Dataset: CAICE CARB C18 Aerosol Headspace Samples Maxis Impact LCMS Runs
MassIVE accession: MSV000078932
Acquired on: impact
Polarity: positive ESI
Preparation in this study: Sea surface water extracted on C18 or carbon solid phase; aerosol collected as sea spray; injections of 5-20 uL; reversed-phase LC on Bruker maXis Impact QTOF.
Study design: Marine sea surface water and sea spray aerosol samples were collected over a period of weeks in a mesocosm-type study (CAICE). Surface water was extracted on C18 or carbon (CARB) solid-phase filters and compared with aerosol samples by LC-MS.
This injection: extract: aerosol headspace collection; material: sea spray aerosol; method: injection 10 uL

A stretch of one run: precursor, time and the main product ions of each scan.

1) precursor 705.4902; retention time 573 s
-----
551.329[999]
663.453[932]
607.391[893]
495.271[679]
608.392[419]
552.339[356]
664.458[356]
496.277[242]
439.198[217]
642.102[86]
665.461[85]
383.150[78]
268.995[76]
681.146[74]
351.267[68]
479.557[64]
542.017[64]
299.035[63]
383.291[62]
395.328[62]
458.980[62]
551.456[62]
552.563[62]
609.385[62]
341.023[61]
497.990[61]
349.845[59]
476.058[59]
-----

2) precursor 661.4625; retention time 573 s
-----
495.258[999]
496.269[682]
268.999[437]
228.990[393]
607.382[393]
439.215[338]
608.386[338]
105.007[327]
187.999[311]
381.316[306]
186.997[300]
104.988[295]
308.888[278]
395.281[267]
438.005[267]
524.130[267]
129.981[262]
412.921[262]
419.269[262]
432.954[262]
607.495[257]
487.011[251]
520.004[251]
539.339[251]
275.118[246]
382.295[246]
552.336[246]
441.223[240]
-----

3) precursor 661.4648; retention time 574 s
-----
496.277[999]
495.263[913]
439.192[870]
228.983[859]
269.001[784]
551.331[688]
412.977[677]
552.334[677]
439.218[666]
607.386[655]
419.016[623]
186.891[612]
385.232[591]
242.850[580]
227.197[569]
659.471[548]
334.972[537]
553.332[526]
652.062[526]
311.343[505]
383.150[494]
511.252[483]
561.400[473]
359.031[462]
472.346[451]
138.982[440]
333.115[440]
211.985[430]
-----

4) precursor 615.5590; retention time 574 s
-----
577.883[999]
561.117[948]
276.972[898]
371.139[881]
612.086[881]
228.900[830]
357.060[812]
269.002[779]
522.214[779]
333.147[762]
311.325[745]
242.903[728]
553.451[728]
570.825[728]
209.057[711]
469.696[711]
133.089[694]
254.093[694]
300.075[677]
376.168[660]
186.993[643]
284.284[643]
368.952[643]
448.205[643]
549.482[643]
346.783[627]
406.982[627]
575.419[627]
-----

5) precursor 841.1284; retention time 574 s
-----
433.010[999]
147.075[854]
476.001[767]
351.001[724]
269.001[709]
478.982[695]
292.952[681]
511.810[681]
270.965[651]
506.090[637]
477.017[623]
493.041[623]
475.020[608]
186.996[594]
569.116[594]
417.038[579]
653.119[579]
759.465[579]
402.964[565]
478.008[565]
270.000[550]
357.146[536]
388.819[536]
550.017[536]
564.097[536]
565.070[536]
697.141[536]
237.813[521]
-----

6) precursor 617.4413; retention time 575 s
-----
615.581[999]
558.017[340]
540.011[273]
532.373[210]
455.995[163]
401.213[158]
266.986[148]
309.143[145]
387.147[145]
266.892[140]
123.993[125]
184.890[125]
284.908[125]
455.183[125]
413.965[123]
455.242[120]
458.907[120]
615.650[120]
269.001[118]
277.183[118]
419.049[118]
228.987[115]
560.900[115]
104.997[113]
308.877[113]
476.020[113]
133.098[110]
265.011[110]
-----

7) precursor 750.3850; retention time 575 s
-----
709.373[999]
711.379[374]
710.383[347]
712.385[160]
694.361[90]
266.900[87]
585.441[87]
366.009[85]
184.896[82]
340.061[82]
341.052[82]
670.527[82]
59.924[79]
341.085[78]
425.468[78]
590.997[78]
665.388[76]
697.960[76]
257.040[74]
748.224[73]
528.710[71]
392.821[70]
654.334[68]
493.412[67]
588.361[67]
669.503[67]
269.003[63]
747.488[63]
-----

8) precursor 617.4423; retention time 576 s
-----
615.578[999]
184.890[425]
371.162[292]
186.996[234]
295.210[203]
266.893[188]
208.896[182]
474.692[164]
420.124[161]
248.908[158]
315.144[158]
370.195[155]
266.919[152]
331.949[152]
514.987[149]
309.951[143]
104.992[140]
132.984[140]
262.984[140]
311.150[140]
607.700[140]
615.465[140]
175.036[137]
417.320[137]
329.033[134]
453.352[134]
615.396[134]
181.054[131]
-----

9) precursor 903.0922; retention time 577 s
-----
901.124[999]
844.124[226]
235.179[218]
538.986[215]
417.983[200]
569.002[192]
537.309[189]
643.049[185]
399.188[178]
643.150[178]
236.159[174]
270.958[174]
595.924[174]
573.945[170]
151.042[166]
816.824[166]
598.665[163]
271.977[159]
539.847[159]
552.011[159]
590.900[159]
645.088[159]
889.444[155]
901.334[152]
268.999[148]
610.006[148]
888.262[148]
244.959[144]
-----

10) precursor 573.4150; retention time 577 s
-----
571.385[999]
571.437[986]
264.955[701]
348.906[688]
444.545[688]
147.017[675]
491.368[675]
482.937[649]
225.077[636]
266.895[636]
489.343[623]
245.027[610]
411.003[610]
494.928[610]
245.002[597]
371.316[597]
88.074[584]
248.974[584]
267.890[584]
428.797[584]
528.453[584]
531.360[571]
513.723[558]
158.098[545]
163.039[545]
294.011[545]
551.459[545]
153.060[532]
-----

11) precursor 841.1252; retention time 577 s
-----
268.994[999]
175.120[371]
301.071[357]
225.068[344]
184.893[338]
580.109[338]
149.046[331]
839.600[331]
269.033[324]
336.148[318]
355.069[311]
839.047[311]
150.049[291]
512.917[285]
430.885[271]
510.209[271]
311.002[265]
149.066[258]
187.010[258]
418.983[258]
512.885[258]
580.165[258]
344.981[252]
361.020[252]
406.845[252]
470.826[252]
506.063[252]
221.094[245]
-----

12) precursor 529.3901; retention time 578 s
-----
186.989[999]
415.766[734]
184.890[683]
331.168[620]
367.273[620]
268.988[582]
423.968[582]
185.900[556]
404.230[544]
220.949[531]
449.157[519]
258.972[493]
372.429[493]
385.243[493]
427.369[493]
104.990[481]
247.014[481]
441.887[481]
527.505[481]
280.055[468]
465.216[468]
245.849[455]
309.367[455]
379.798[455]
256.052[443]
424.128[443]
259.136[418]
458.132[418]
-----

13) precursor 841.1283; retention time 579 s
-----
565.071[999]
416.047[971]
356.080[830]
355.062[816]
289.142[760]
288.004[745]
223.086[732]
324.844[732]
225.062[704]
244.952[689]
358.079[676]
433.128[661]
581.111[661]
298.117[647]
372.125[647]
348.920[633]
625.207[633]
343.026[619]
711.007[619]
742.002[619]
300.065[605]
491.179[605]
613.434[605]
631.103[605]
796.526[605]
797.530[605]
813.066[605]
297.084[591]
-----

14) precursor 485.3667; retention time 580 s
-----
475.546[999]
129.987[811]
280.794[811]
472.096[811]
284.810[733]
344.121[733]
394.384[733]
398.204[733]
403.239[733]
162.907[718]
184.892[718]
346.788[718]
402.018[718]
375.058[703]
467.295[703]
224.147[687]
135.113[655]
104.986[640]
420.173[640]
427.316[624]
482.514[624]
130.994[609]
259.998[578]
111.848[562]
339.053[562]
479.670[562]
483.864[562]
385.177[500]
-----

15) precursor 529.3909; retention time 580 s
-----
527.408[999]
278.174[670]
104.989[647]
184.889[613]
215.025[602]
360.151[579]
294.909[568]
367.083[568]
186.886[522]
487.357[488]
186.995[477]
325.859[477]
386.181[477]
367.194[465]
291.884[454]
284.817[443]
228.981[420]
336.039[420]
95.084[409]
527.358[397]
513.418[386]
410.854[375]
285.815[363]
371.968[341]
526.846[341]
227.896[329]
445.322[329]
247.893[318]
-----

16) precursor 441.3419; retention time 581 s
-----
357.155[999]
193.050[884]
175.018[755]
253.124[691]
357.281[666]
399.280[666]
334.044[602]
177.095[589]
240.963[576]
385.192[576]
129.990[525]
357.195[525]
269.964[500]
168.890[486]
438.495[486]
438.525[486]
392.108[461]
184.890[435]
297.922[410]
242.859[384]
385.314[384]
439.375[384]
163.901[371]
359.158[346]
384.163[346]
323.226[320]
366.283[320]
186.995[269]
-----

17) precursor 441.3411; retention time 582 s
-----
385.178[999]
104.989[698]
184.897[522]
357.137[442]
350.395[424]
404.830[424]
343.295[407]
430.689[407]
129.983[398]
279.190[389]
196.976[380]
359.220[380]
278.177[371]
268.994[362]
111.079[345]
401.245[345]
67.075[336]
307.886[327]
280.957[318]
357.172[318]
209.949[309]
228.257[309]
192.856[301]
212.971[301]
347.164[301]
177.977[283]
177.028[274]
439.374[274]
-----

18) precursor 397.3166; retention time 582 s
-----
181.003[999]
257.065[918]
319.028[870]
184.890[838]
211.985[805]
142.939[741]
104.990[725]
317.191[725]
133.025[693]
316.235[693]
196.887[661]
153.048[628]
312.298[613]
357.145[613]
191.030[596]
233.037[596]
368.658[580]
258.134[564]
177.057[548]
287.006[532]
254.086[516]
315.200[516]
187.003[483]
255.156[483]
267.135[467]
183.212[451]
318.826[451]
371.240[403]
-----

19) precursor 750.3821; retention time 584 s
-----
709.376[999]
711.377[557]
710.380[454]
712.383[254]
693.356[99]
252.195[98]
747.225[96]
713.383[89]
269.997[80]
673.435[80]
748.471[80]
664.911[78]
670.811[78]
637.841[76]
104.994[73]
186.989[73]
505.078[73]
173.100[71]
670.502[71]
708.502[71]
711.209[69]
669.606[67]
613.154[66]
708.189[66]
724.775[66]
331.147[64]
576.306[64]
671.006[64]
-----

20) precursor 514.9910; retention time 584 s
-----
186.995[999]
104.992[721]
184.888[486]
269.001[411]
129.990[175]
266.894[155]
215.077[147]
307.893[147]
128.083[144]
271.086[133]
359.212[130]
79.981[125]
265.014[122]
294.206[122]
385.974[122]
475.325[119]
477.004[117]
164.913[114]
331.875[111]
513.370[111]
187.991[105]
269.991[105]
502.108[105]
142.937[103]
371.880[103]
195.928[100]
224.886[100]
230.135[100]
-----

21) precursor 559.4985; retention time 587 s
-----
557.440[999]
557.423[704]
129.989[613]
315.119[613]
481.195[579]
279.283[568]
359.303[568]
231.099[545]
372.859[534]
381.036[534]
465.800[534]
497.324[522]
522.091[511]
347.145[500]
403.219[500]
440.826[500]
517.363[500]
244.846[477]
317.223[477]
335.255[465]
459.278[465]
309.332[454]
473.341[454]
503.530[443]
439.887[431]
189.970[420]
209.051[420]
518.340[420]
-----

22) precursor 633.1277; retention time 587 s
-----
357.067[999]
283.051[930]
355.070[752]
301.065[720]
299.074[713]
207.034[690]
631.449[690]
385.176[682]
286.012[558]
358.068[527]
268.998[511]
285.012[496]
208.054[472]
467.187[418]
119.930[403]
494.260[403]
467.233[395]
287.015[387]
391.175[387]
433.103[387]
227.042[380]
309.031[380]
410.822[380]
431.147[380]
557.129[380]
149.054[372]
323.162[372]
346.782[364]
-----

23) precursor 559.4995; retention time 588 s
-----
557.427[999]
544.718[904]
221.218[825]
517.340[809]
242.853[777]
454.763[777]
301.927[761]
521.682[761]
312.066[730]
395.008[730]
129.109[682]
186.994[682]
288.203[682]
311.848[682]
392.329[682]
396.463[682]
143.111[666]
224.882[666]
144.991[650]
161.105[634]
262.872[634]
402.102[634]
465.336[634]
392.998[619]
404.190[619]
324.919[603]
391.089[603]
316.126[587]
-----

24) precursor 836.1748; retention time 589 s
-----
475.005[999]
355.073[974]
147.068[800]
400.984[716]
149.046[703]
285.016[483]
223.063[478]
475.996[478]
281.052[470]
359.029[440]
341.016[423]
564.066[419]
299.063[411]
579.116[390]
372.105[381]
489.048[364]
356.070[351]
563.074[347]
357.070[318]
416.036[300]
402.005[254]
549.027[250]
233.177[229]
418.997[229]
447.128[229]
685.424[224]
295.012[220]
366.828[216]
-----

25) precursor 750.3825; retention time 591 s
-----
709.378[999]
711.383[626]
710.386[308]
187.000[151]
712.391[137]
694.361[133]
713.380[117]
620.910[110]
668.110[97]
711.062[97]
389.012[92]
404.163[85]
637.972[85]
699.049[85]
713.900[85]
572.123[83]
709.755[83]
99.040[81]
527.024[81]
677.653[81]
508.666[79]
653.334[79]
708.959[79]
503.254[78]
136.035[76]
224.875[74]
709.484[74]
293.985[72]
-----

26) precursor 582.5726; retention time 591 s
-----
282.281[999]
537.534[459]
281.297[434]
299.308[434]
538.535[425]
283.287[373]
300.307[215]
371.171[138]
184.893[122]
186.990[122]
123.113[111]
311.136[108]
356.970[104]
246.037[102]
225.036[99]
269.006[99]
418.105[97]
497.881[97]
522.174[97]
226.904[95]
418.988[95]
299.204[93]
397.343[86]
536.448[86]
545.411[86]
185.895[84]
282.707[84]
406.757[84]
-----

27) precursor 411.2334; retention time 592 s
-----
329.242[999]
330.247[285]
331.302[160]
95.084[144]
267.057[131]
280.807[120]
184.887[107]
372.171[107]
104.998[105]
272.975[105]
184.914[92]
277.130[92]
371.159[92]
373.158[89]
245.912[86]
305.173[86]
334.240[84]
349.342[84]
355.314[84]
109.097[81]
127.982[81]
335.190[81]
371.186[81]
198.904[78]
374.150[76]
-----

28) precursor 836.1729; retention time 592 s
-----
415.035[999]
475.009[898]
355.070[821]
416.037[736]
356.072[533]
371.101[529]
281.051[520]
147.065[506]
563.078[490]
223.064[416]
299.063[412]
225.041[407]
341.017[403]
149.045[373]
564.075[340]
489.054[338]
400.985[326]
359.033[322]
224.066[306]
285.010[290]
476.005[286]
266.995[272]
566.070[268]
282.053[239]
505.089[232]
565.063[225]
221.085[223]
429.087[216]
-----

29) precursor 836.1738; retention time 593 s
-----
355.068[999]
415.036[792]
563.067[627]
400.989[587]
475.003[565]
372.105[556]
356.076[525]
223.065[519]
371.096[446]
299.061[431]
401.991[426]
429.090[411]
476.031[411]
564.085[378]
579.105[378]
326.972[372]
281.052[369]
147.062[363]
477.014[363]
416.043[349]
341.022[318]
225.070[315]
491.052[307]
489.049[272]
297.092[270]
149.048[238]
266.993[236]
285.016[236]
-----

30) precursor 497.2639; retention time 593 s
-----
441.213[999]
283.265[451]
442.211[434]
442.236[354]
309.108[337]
138.903[308]
229.147[297]
381.323[297]
455.034[291]
201.099[274]
386.151[268]
455.310[268]
305.013[262]
415.271[262]
385.147[251]
442.226[251]
495.144[251]
244.846[245]
441.035[245]
494.572[240]
221.852[234]
235.082[228]
357.168[223]
458.195[223]
443.212[211]
242.283[205]
495.321[205]
198.999[200]
-----

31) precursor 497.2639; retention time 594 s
-----
441.217[999]
442.217[323]
443.226[155]
459.230[151]
385.156[132]
268.981[130]
435.818[127]
172.983[125]
169.977[120]
372.179[104]
133.085[99]
196.965[99]
104.990[94]
495.574[94]
236.169[92]
325.135[90]
252.991[87]
318.177[87]
386.177[87]
189.015[85]
453.509[85]
235.756[82]
318.986[82]
415.134[82]
488.838[82]
184.885[80]
214.171[80]
284.857[80]
-----

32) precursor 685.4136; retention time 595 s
-----
519.262[999]
520.264[415]
601.265[92]
521.276[89]
683.262[80]
522.282[31]
683.434[30]
190.159[25]
438.146[23]
466.951[22]
497.278[22]
519.400[22]
109.062[22]
398.386[21]
402.094[21]
141.115[20]
492.061[20]
574.808[20]
-----

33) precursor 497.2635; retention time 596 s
-----
441.215[999]
442.227[403]
385.160[331]
162.905[157]
133.084[139]
270.991[127]
453.339[127]
308.018[124]
495.405[124]
427.217[121]
251.122[119]
253.013[116]
357.199[116]
279.120[114]
414.275[111]
420.287[111]
414.324[106]
172.990[103]
269.961[103]
322.283[103]
413.316[103]
491.021[103]
413.268[101]
413.996[101]
410.483[98]
442.285[98]
137.134[96]
364.212[96]
-----

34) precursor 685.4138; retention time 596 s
-----
519.260[999]
520.265[302]
521.264[90]
519.326[40]
602.270[30]
522.282[28]
482.457[28]
304.976[26]
496.247[26]
635.322[25]
519.374[25]
664.993[25]
672.418[25]
133.082[24]
213.113[23]
519.197[23]
552.310[23]
132.993[22]
323.795[22]
437.260[22]
474.289[22]
497.262[22]
531.109[22]
231.259[21]
683.259[21]
187.887[20]
499.055[20]
617.420[20]
-----

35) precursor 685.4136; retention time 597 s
-----
519.261[999]
520.265[326]
521.269[97]
520.347[71]
409.891[57]
149.049[56]
519.328[55]
215.176[54]
683.260[54]
387.722[53]
167.925[52]
142.935[51]
683.415[48]
269.005[47]
683.351[44]
519.504[43]
286.888[41]
461.983[41]
230.956[41]
622.202[41]
434.934[40]
463.686[40]
562.398[40]
675.758[40]
497.288[38]
525.359[38]
601.782[38]
605.423[37]
-----

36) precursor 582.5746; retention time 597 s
-----
282.282[999]
299.304[242]
281.296[133]
283.280[118]
537.603[89]
263.972[73]
195.202[72]
184.885[71]
537.532[71]
214.966[69]
271.285[65]
254.254[64]
282.135[62]
272.282[58]
187.002[55]
228.984[55]
300.310[53]
557.871[53]
284.299[51]
334.131[51]
241.992[50]
301.302[50]
391.061[50]
520.265[50]
173.016[49]
175.034[49]
191.803[49]
519.523[49]
-----

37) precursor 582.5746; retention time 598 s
-----
282.281[999]
299.307[549]
281.296[401]
537.537[364]
538.531[284]
300.310[134]
283.286[131]
367.205[124]
429.229[110]
519.277[110]
106.124[100]
136.999[99]
285.888[93]
378.993[93]
186.997[90]
531.855[90]
580.330[85]
510.861[83]
254.258[82]
501.376[82]
540.337[80]
559.940[80]
301.316[78]
159.079[76]
216.055[76]
284.283[76]
520.262[76]
383.002[75]
-----

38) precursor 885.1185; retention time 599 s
-----
748.979[999]
515.708[944]
269.014[908]
314.988[908]
186.128[890]
439.303[890]
237.022[854]
225.925[799]
415.117[799]
551.020[799]
759.081[799]
148.955[781]
490.976[781]
545.099[781]
713.464[781]
186.998[763]
645.067[763]
787.129[763]
416.034[745]
474.994[745]
552.030[745]
413.254[726]
493.248[726]
722.880[726]
867.269[726]
432.093[708]
639.212[708]
847.999[672]
-----

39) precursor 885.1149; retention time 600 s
-----
302.047[999]
687.997[999]
227.095[959]
150.044[920]
285.031[920]
551.048[920]
710.656[920]
462.924[900]
357.070[880]
533.870[880]
845.684[880]
370.144[860]
818.273[860]
620.373[840]
499.712[819]
683.987[799]
701.025[799]
611.004[779]
826.193[779]
883.058[779]
430.903[759]
490.064[759]
622.023[739]
475.896[719]
547.077[719]
781.010[719]
358.052[699]
761.542[699]
-----

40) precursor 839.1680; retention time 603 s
-----
839.179[999]
400.980[740]
490.053[587]
221.091[539]
147.063[491]
356.068[428]
357.072[423]
355.064[391]
476.004[391]
401.999[370]
223.062[338]
475.002[338]
402.980[317]
639.084[312]
361.050[307]
249.800[301]
287.002[291]
448.428[285]
224.076[275]
373.101[275]
580.095[275]
812.958[275]
268.997[264]
415.052[264]
149.043[259]
302.833[259]
579.131[254]
214.153[248]
-----

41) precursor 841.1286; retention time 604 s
-----
225.049[999]
324.808[935]
358.071[909]
303.031[730]
345.026[679]
167.055[653]
355.105[640]
240.963[628]
314.770[615]
699.474[615]
356.097[602]
373.100[602]
493.035[602]
509.173[576]
385.173[551]
359.066[538]
559.521[538]
106.964[525]
476.023[525]
281.049[512]
315.094[512]
496.695[512]
301.074[500]
675.800[500]
223.072[487]
381.302[474]
403.982[461]
420.161[461]
-----

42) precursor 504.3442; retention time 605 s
-----
347.180[999]
291.116[411]
348.181[349]
403.242[250]
404.236[177]
501.372[170]
235.051[166]
501.409[159]
423.203[136]
423.234[116]
309.192[112]
343.223[108]
450.304[108]
292.122[105]
250.895[103]
460.349[103]
132.086[101]
181.914[99]
246.190[97]
163.001[95]
215.083[95]
291.358[95]
366.816[95]
291.202[93]
184.885[90]
329.170[90]
336.867[88]
337.112[88]
-----

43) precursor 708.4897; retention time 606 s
-----
495.268[999]
607.392[816]
551.328[726]
663.455[609]
552.331[310]
608.392[308]
496.276[253]
664.461[186]
609.400[152]
553.344[130]
497.271[126]
439.206[95]
666.454[94]
440.211[87]
454.208[63]
629.047[62]
496.339[56]
670.466[55]
649.414[53]
607.534[52]
666.230[51]
662.073[50]
665.452[50]
663.256[48]
706.793[48]
442.758[46]
704.944[46]
547.056[45]
-----

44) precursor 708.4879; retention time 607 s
-----
551.329[999]
495.265[670]
607.392[589]
663.455[488]
552.334[374]
496.270[372]
664.461[357]
608.391[334]
439.211[210]
665.438[197]
666.467[93]
553.320[80]
609.404[76]
663.543[75]
497.278[68]
554.320[65]
184.888[59]
494.650[58]
181.167[57]
224.061[57]
495.376[57]
375.910[56]
173.019[55]
437.851[54]
496.607[54]
685.456[54]
386.905[52]
570.384[52]
-----

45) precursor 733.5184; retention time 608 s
-----
730.588[999]
240.942[980]
485.266[942]
730.267[922]
456.831[884]
221.136[845]
547.019[768]
441.345[749]
665.430[749]
688.417[711]
731.265[711]
106.970[692]
530.408[692]
585.707[692]
519.270[673]
640.436[653]
727.359[653]
371.156[634]
689.466[615]
700.359[577]
539.141[557]
573.322[557]
731.511[557]
567.699[538]
650.977[538]
731.570[519]
251.993[500]
381.133[500]
-----

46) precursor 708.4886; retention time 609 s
-----
551.329[999]
663.454[980]
495.269[918]
607.392[869]
552.331[520]
608.395[519]
496.269[461]
664.461[420]
439.203[311]
440.204[228]
609.408[199]
497.267[183]
497.295[130]
705.499[124]
665.470[114]
553.335[109]
494.287[100]
210.806[89]
244.952[86]
663.348[84]
647.586[78]
675.930[78]
383.162[77]
666.483[77]
706.243[77]
452.235[73]
534.680[73]
421.024[72]
-----

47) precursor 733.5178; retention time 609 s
-----
731.520[999]
342.353[927]
118.978[892]
675.604[874]
177.116[856]
371.186[856]
443.302[856]
549.645[802]
535.384[767]
510.794[749]
573.207[749]
596.992[749]
366.980[731]
184.879[695]
507.366[695]
647.292[678]
549.123[660]
569.372[642]
626.506[642]
447.717[624]
458.034[624]
579.422[624]
695.504[624]
731.295[624]
731.443[624]
469.011[606]
346.779[589]
395.273[589]
-----

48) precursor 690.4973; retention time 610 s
-----
687.437[999]
688.479[390]
688.443[371]
489.299[230]
530.164[214]
355.104[203]
515.171[199]
226.048[188]
637.187[188]
184.887[176]
343.012[176]
351.292[176]
562.988[176]
563.299[176]
629.525[172]
267.987[168]
189.116[165]
345.188[165]
572.226[165]
431.085[161]
644.441[161]
494.476[157]
582.384[157]
686.157[157]
198.977[153]
211.991[153]
419.333[153]
430.796[153]
-----

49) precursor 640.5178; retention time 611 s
-----
133.087[999]
129.987[949]
594.589[827]
186.994[740]
134.998[690]
134.087[678]
625.401[654]
294.943[629]
104.991[617]
177.109[617]
522.214[592]
556.318[592]
282.292[580]
596.390[580]
187.947[555]
214.963[555]
412.831[555]
566.149[530]
631.633[530]
184.898[518]
559.516[518]
561.395[518]
189.945[506]
327.318[506]
195.127[481]
310.307[481]
515.388[481]
598.251[481]
-----

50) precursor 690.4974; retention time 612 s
-----
687.436[999]
686.451[250]
688.451[222]
299.052[163]
428.842[144]
525.938[144]
605.437[135]
184.987[132]
220.093[132]
392.014[132]
481.893[132]
179.016[128]
266.875[128]
353.282[125]
508.275[125]
175.134[122]
688.528[119]
649.434[116]
400.158[113]
458.945[110]
608.995[110]
360.049[107]
269.859[103]
587.006[103]
605.325[103]
155.967[97]
580.419[97]
661.111[97]
-----

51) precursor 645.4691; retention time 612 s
-----
284.814[999]
333.888[838]
537.249[838]
559.559[838]
185.881[802]
467.191[767]
583.115[749]
561.389[731]
589.504[731]
643.554[731]
129.990[713]
356.230[713]
373.896[713]
488.749[713]
559.493[713]
637.409[695]
643.477[695]
441.306[678]
211.985[660]
261.983[660]
384.998[660]
553.886[660]
564.934[660]
642.452[660]
520.257[642]
565.430[624]
612.602[624]
447.439[606]
-----
